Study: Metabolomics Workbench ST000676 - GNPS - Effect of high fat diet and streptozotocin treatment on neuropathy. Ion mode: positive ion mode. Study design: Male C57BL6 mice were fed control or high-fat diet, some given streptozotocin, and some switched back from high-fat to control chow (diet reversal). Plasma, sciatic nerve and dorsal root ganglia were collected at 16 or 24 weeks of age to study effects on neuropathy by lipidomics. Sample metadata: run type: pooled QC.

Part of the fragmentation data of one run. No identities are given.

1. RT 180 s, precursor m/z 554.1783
73.048 2
207.033 6
223.064 22
266.997 13
281.053 16
297.082 6
315.091 2
341.019 2
355.069 62
371.101 100
419.184 3
420.186 6
445.105 2
519.145 5
537.158 8
537.434 9
552.494 3
554.177 21

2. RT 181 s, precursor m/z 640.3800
102.127 14
279.225 2
297.239 2
359.204 1
419.398 2
433.417 3
463.381 2
539.250 9
539.273 2
587.507 6
605.435 2
605.478 5
605.507 8
605.538 4
623.311 2
623.528 17
638.327 2
640.382 100

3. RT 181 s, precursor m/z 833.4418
59.065 1
184.071 3
301.139 2
303.132 1
355.067 1
441.304 1
553.256 16
554.259 41
555.264 49
727.384 1
729.346 1
773.411 1
773.446 1
815.546 2
815.571 3
815.603 2
816.643 1
833.434 100

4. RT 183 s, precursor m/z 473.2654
59.062 15
88.111 2
420.394 2
456.410 1
473.261 100

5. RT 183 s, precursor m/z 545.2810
165.030 3
183.042 12
229.003 30
295.221 2
379.105 9
435.170 100
545.278 54

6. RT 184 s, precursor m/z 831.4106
184.074 1
301.141 8
532.291 1
553.256 100
813.545 2
831.408 23

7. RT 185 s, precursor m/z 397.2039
107.082 4
109.100 4
111.046 3
117.070 2
119.028 15
119.087 51
128.956 2
129.049 10
133.066 15
135.083 6
143.088 4
149.017 4
167.099 6
173.094 10
256.957 5
263.130 27
333.228 4
397.201 100

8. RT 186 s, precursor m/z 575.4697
59.061 2
149.024 17
150.025 4
205.086 8
206.088 6
279.158 21
280.164 22
297.189 5
403.357 4
459.378 3
461.368 3
475.383 2
529.456 3
539.429 4
539.452 5
557.437 7
557.461 20
575.467 100

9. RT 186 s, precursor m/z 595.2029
279.233 8
317.112 37
391.350 8
392.354 4
392.371 6
400.341 4
405.366 4
406.378 6
449.357 5
524.436 4
542.469 22
559.479 14
559.499 4
560.476 100
577.465 6
577.479 6
577.498 15
578.480 59

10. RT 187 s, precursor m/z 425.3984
59.061 4
67.057 8
109.098 21
137.129 32
143.150 8
155.009 17
324.228 18
381.011 26
384.244 13
407.242 62
407.271 34
407.345 14
407.381 10
407.402 34
408.332 99
425.398 100

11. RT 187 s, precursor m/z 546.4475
133.096 3
183.042 5
229.003 10
230.009 2
251.195 3
277.216 4
341.308 3
403.245 2
435.159 7
435.181 6
436.144 2
436.171 16
487.280 5
511.395 3
529.377 2
529.387 3
529.427 15
546.444 100

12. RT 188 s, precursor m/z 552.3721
59.064 6
119.084 34
133.066 4
142.936 8
184.073 62
265.182 4
415.261 4
476.231 16
494.237 8
511.281 19
511.312 3
516.455 3
517.422 10
517.450 4
534.447 16
534.485 5
535.344 100
535.419 11
